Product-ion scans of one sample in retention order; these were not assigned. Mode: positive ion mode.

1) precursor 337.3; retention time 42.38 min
ions <- data.frame(mz = c(337.3, 219.2, 278.1, 337.2, 331.7, 121.2, 212.2, 240.1, 305.7, 172.2, 197.2, 321.3, 337.1, 243.5, 335.2, 335.3, 323.1, 337.1),
  intensity = c(100, 42, 36, 35, 34, 32, 32, 32, 28, 27, 27, 27, 26, 24, 21, 21, 18, 18))

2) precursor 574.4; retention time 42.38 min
ions <- data.frame(mz = c(574.4, 184.1, 571.9, 572.4, 369.4, 574.5, 516.3, 215.1, 517.2, 571.7, 574.5, 572.5, 368.0, 564.8, 571.4, 480.4, 560.4, 125.5),
  intensity = c(100, 61, 42, 40, 38, 37, 36, 33, 32, 32, 31, 30, 27, 24, 24, 20, 20, 19))

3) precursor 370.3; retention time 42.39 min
ions <- data.frame(mz = c(370.3, 147.1, 228.1, 238.2, 370.3, 370.2, 274.3, 347.2, 215.2, 109.1, 228.2, 324.3, 325.3, 368.4, 113.8, 114.2, 135.3, 157.5),
  intensity = c(100, 32, 32, 28, 28, 23, 21, 21, 20, 18, 18, 18, 18, 17, 16, 14, 12, 3))

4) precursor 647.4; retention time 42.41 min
ions <- data.frame(mz = c(647.4, 262.3, 645.6, 263.3, 647.2, 433.4, 153.1, 250.3, 437.3, 255.2, 265.3, 561.4, 591.3, 643.6, 644.5, 645.3, 217.9, 643.6),
  intensity = c(100, 20, 20, 18, 15, 12, 12, 12, 11, 11, 11, 11, 11, 11, 11, 11, 11, 11))

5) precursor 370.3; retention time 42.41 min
ions <- data.frame(mz = c(370.3, 324.3, 328.0, 111.0, 128.4, 368.4, 286.8, 307.3, 159.0, 283.3, 233.2, 277.3, 368.3, 147.1, 197.1, 227.3, 120.0, 218.4),
  intensity = c(100, 38, 22, 21, 20, 20, 19, 19, 18, 18, 17, 17, 17, 16, 15, 15, 15, 15))

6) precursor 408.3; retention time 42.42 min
ions <- data.frame(mz = c(250.2, 221.2, 406.3, 236.2, 266.2, 94.0, 206.2, 109.1, 184.2, 310.2, 237.2, 251.2, 222.2, 192.1, 175.1, 220.2, 141.5, 252.2),
  intensity = c(100, 71, 49, 44, 43, 42, 38, 29, 26, 25, 24, 24, 24, 23, 22, 22, 22, 22))

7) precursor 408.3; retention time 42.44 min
ions <- data.frame(mz = c(250.2, 266.2, 221.2, 136.1, 406.3, 362.3, 236.2, 335.8, 192.1, 164.1, 298.9, 178.1, 104.1, 243.0, 150.1, 248.2, 337.2, 108.0),
  intensity = c(100, 91, 60, 34, 30, 26, 25, 23, 23, 22, 22, 20, 20, 19, 19, 18, 17, 17))

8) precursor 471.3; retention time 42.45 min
ions <- data.frame(mz = c(471.3, 413.3, 280.3, 468.1, 469.3, 469.1, 308.2, 411.2, 468.3, 469.4, 471.1, 227.0, 344.2, 469.1, 55.5, 264.9, 465.9, 468.7),
  intensity = c(100, 21, 20, 19, 19, 17, 16, 16, 15, 15, 14, 13, 13, 12, 10, 8, 8, 8))

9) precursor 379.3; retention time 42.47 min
ions <- data.frame(mz = c(376.3, 379.3, 377.3, 279.2, 373.0, 122.1, 184.1, 379.3, 99.3, 214.5, 220.3, 205.4, 377.3, 172.1, 200.9, 264.3, 224.1, 162.1),
  intensity = c(100, 92, 42, 25, 23, 22, 20, 19, 19, 19, 19, 18, 16, 16, 16, 15, 15, 14))

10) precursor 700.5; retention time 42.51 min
ions <- data.frame(mz = c(184.1, 700.5, 698.5, 286.8, 256.0, 147.0, 66.8, 517.4, 311.2, 235.1, 125.0, 609.3, 335.8, 149.1, 124.0, 482.4, 637.5, 698.0),
  intensity = c(100, 64, 42, 33, 29, 28, 28, 26, 24, 24, 23, 22, 21, 20, 20, 20, 20, 19))

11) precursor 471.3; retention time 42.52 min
ions <- data.frame(mz = c(471.3, 203.1, 471.2, 471.1, 366.3, 469.3, 223.1, 469.4, 301.8, 341.2, 308.2, 471.1, 468.1, 469.3, 157.1, 407.3, 206.1, 454.3),
  intensity = c(100, 23, 20, 20, 19, 18, 17, 17, 16, 15, 15, 15, 14, 14, 13, 13, 13, 13))

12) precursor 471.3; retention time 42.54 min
ions <- data.frame(mz = c(471.3, 469.3, 348.1, 173.1, 213.1, 344.2, 425.3, 469.4, 468.4, 469.1, 108.2, 453.3, 330.3, 425.3, 305.4, 342.2, 243.1, 340.3),
  intensity = c(100, 24, 23, 18, 18, 18, 18, 15, 14, 14, 12, 12, 12, 12, 11, 11, 10, 9))

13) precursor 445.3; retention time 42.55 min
ions <- data.frame(mz = c(379.3, 445.3, 445.4, 401.3, 381.3, 379.4, 380.3, 443.3, 443.3, 443.4, 101.7, 357.9, 379.2, 401.3, 318.0, 324.2, 376.7, 375.2),
  intensity = c(100, 37, 15, 13, 12, 12, 11, 11, 11, 10, 10, 10, 9, 9, 8, 8, 8, 7))

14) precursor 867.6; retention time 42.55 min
ions <- data.frame(mz = c(184.1, 864.6, 867.6, 856.6, 864.6, 593.3, 858.6, 804.6, 834.6, 832.6, 857.6, 797.5, 57.4, 805.6, 163.0, 251.2, 147.0, 264.1),
  intensity = c(100, 43, 41, 39, 34, 33, 31, 27, 27, 25, 25, 25, 24, 24, 23, 23, 23, 23))

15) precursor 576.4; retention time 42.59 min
ions <- data.frame(mz = c(184.1, 576.4, 574.4, 515.3, 574.5, 104.1, 536.3, 576.1, 576.5, 573.4, 573.3, 369.3, 395.0, 471.3, 105.1, 516.3, 184.1, 560.4),
  intensity = c(100, 85, 45, 42, 33, 31, 31, 30, 30, 29, 28, 27, 26, 25, 23, 23, 21, 21))

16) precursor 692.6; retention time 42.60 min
ions <- data.frame(mz = c(184.1, 692.5, 692.6, 689.5, 549.5, 689.5, 688.4, 181.9, 574.4, 661.9, 665.6, 173.7, 663.4, 690.0, 239.2, 642.9, 625.4, 690.5),
  intensity = c(100, 48, 42, 31, 29, 28, 25, 24, 24, 24, 24, 22, 22, 22, 21, 21, 21, 21))

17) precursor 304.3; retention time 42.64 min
ions <- data.frame(mz = c(304.3, 213.2, 143.3, 236.2, 91.1, 94.7, 212.2, 210.8, 238.7, 70.8, 198.1, 283.4, 147.4, 241.2, 302.7, 146.4, 146.4, 70.9),
  intensity = c(100, 15, 11, 11, 11, 11, 10, 10, 10, 10, 9, 9, 7, 6, 4, 4, 3, 1))

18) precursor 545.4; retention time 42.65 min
ions <- data.frame(mz = c(545.4, 131.0, 150.9, 543.4, 151.0, 150.1, 543.5, 385.8, 193.0, 266.2, 375.1, 496.2, 413.8, 368.4, 542.4, 150.1, 401.3, 484.7),
  intensity = c(100, 23, 23, 23, 22, 22, 21, 18, 17, 17, 17, 17, 17, 15, 13, 12, 10, 10))

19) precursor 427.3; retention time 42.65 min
ions <- data.frame(mz = c(427.3, 425.3, 100.0, 401.4, 427.5, 242.3, 227.0, 424.8, 215.1, 362.9, 424.4, 425.3, 321.2, 97.1, 97.3, 151.0, 326.7),
  intensity = c(100, 49, 32, 29, 29, 25, 24, 22, 20, 18, 18, 15, 12, 9, 9, 9, 3))

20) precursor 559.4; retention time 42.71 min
ions <- data.frame(mz = c(559.4, 557.4, 175.1, 538.5, 559.6, 364.6, 559.6, 292.2, 225.3, 396.2, 456.8, 461.3, 559.5, 539.6, 540.6, 559.3, 304.6, 513.4),
  intensity = c(100, 33, 26, 25, 22, 21, 21, 21, 20, 20, 19, 19, 19, 18, 18, 18, 17, 17))

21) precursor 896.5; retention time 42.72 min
ions <- data.frame(mz = c(649.5, 773.5, 896.6, 833.6, 832.6, 645.5, 873.9, 638.5, 235.1, 894.7, 896.5, 646.5, 339.3, 64.7, 164.0, 600.5, 809.5, 824.5),
  intensity = c(100, 56, 56, 46, 42, 41, 36, 36, 33, 33, 31, 30, 29, 29, 28, 28, 27, 27))

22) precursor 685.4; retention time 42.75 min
ions <- data.frame(mz = c(685.4, 184.1, 685.5, 685.3, 191.1, 682.4, 181.0, 539.7, 137.0, 453.6, 217.1, 596.8, 685.7, 180.0, 665.5, 681.5, 683.5, 400.2),
  intensity = c(100, 8, 6, 5, 4, 4, 4, 3, 3, 3, 3, 3, 3, 3, 3, 3, 3, 3))

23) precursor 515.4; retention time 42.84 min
ions <- data.frame(mz = c(515.4, 513.4, 511.8, 513.3, 513.5, 513.4, 513.4, 146.1, 446.3, 469.4, 430.0, 226.1, 513.6, 356.3, 82.6),
  intensity = c(100, 22, 22, 19, 19, 18, 16, 15, 15, 15, 13, 13, 12, 12, 2))

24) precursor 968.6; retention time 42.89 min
ions <- data.frame(mz = c(833.6, 771.5, 901.6, 829.6, 968.6, 650.5, 547.5, 918.5, 585.5, 599.4, 531.3, 649.1, 900.6, 742.5, 207.2, 598.4, 168.0, 681.3),
  intensity = c(100, 36, 36, 33, 30, 29, 29, 28, 27, 27, 26, 26, 26, 25, 24, 24, 24, 24))

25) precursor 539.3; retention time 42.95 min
ions <- data.frame(mz = c(539.3, 471.3, 259.7, 477.3, 539.4, 481.3, 96.1, 380.7, 301.1, 97.7, 281.1, 167.1, 523.4, 302.1, 537.6, 397.3, 537.3, 459.4),
  intensity = c(100, 30, 29, 27, 26, 25, 24, 23, 23, 22, 22, 21, 21, 19, 19, 18, 17, 16))

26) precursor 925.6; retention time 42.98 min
ions <- data.frame(mz = c(922.0, 925.6, 673.5, 857.6, 923.0, 922.6, 799.5, 797.5, 858.6, 798.5, 326.1, 790.0, 592.8, 678.0, 268.0, 640.8, 627.6, 795.5),
  intensity = c(100, 72, 45, 45, 34, 32, 31, 31, 30, 26, 25, 25, 24, 24, 23, 22, 21, 21))

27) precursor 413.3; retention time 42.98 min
ions <- data.frame(mz = c(413.3, 413.2, 410.8, 413.4, 411.2, 413.3, 342.2, 199.3, 411.3, 411.1, 261.6, 413.4, 190.2, 189.1, 308.4),
  intensity = c(100, 39, 30, 30, 29, 25, 24, 23, 23, 22, 17, 15, 10, 4, 4))

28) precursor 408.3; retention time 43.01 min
ions <- data.frame(mz = c(250.2, 221.2, 236.2, 192.1, 220.2, 94.0, 139.1, 179.1, 251.2, 253.2, 294.2, 191.2, 108.0, 138.1, 248.2, 250.2, 68.3, 164.1),
  intensity = c(100, 48, 26, 19, 18, 14, 12, 11, 10, 10, 10, 10, 10, 10, 10, 10, 9, 9))

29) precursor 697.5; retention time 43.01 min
ions <- data.frame(mz = c(697.5, 219.1, 639.4, 695.6, 364.3, 185.1, 135.1, 184.1, 514.5, 237.2, 557.5, 308.1, 337.3, 515.5, 554.5, 561.5, 493.4, 164.0),
  intensity = c(100, 53, 51, 51, 46, 44, 42, 42, 42, 39, 39, 38, 37, 37, 37, 37, 36, 35))

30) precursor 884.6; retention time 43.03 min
ions <- data.frame(mz = c(884.6, 184.1, 882.6, 699.5, 701.5, 876.6, 882.6, 679.5, 700.5, 633.5, 630.6, 826.5, 881.6, 90.5, 703.6, 147.0, 693.5, 757.5),
  intensity = c(100, 91, 82, 70, 67, 47, 47, 45, 45, 43, 41, 39, 37, 36, 36, 34, 33, 32))

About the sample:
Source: Mus musculus
Mass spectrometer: maXis
Study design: Mass spectrometry of mouse samples from a maternal immune stimulation model of autism. Samples cover feces, intestine, cecum, brain and serum, plus plant feed and control runs.
Material: intestine
Study: Autism MIA mouse model 20140808
Keywords: proteomics
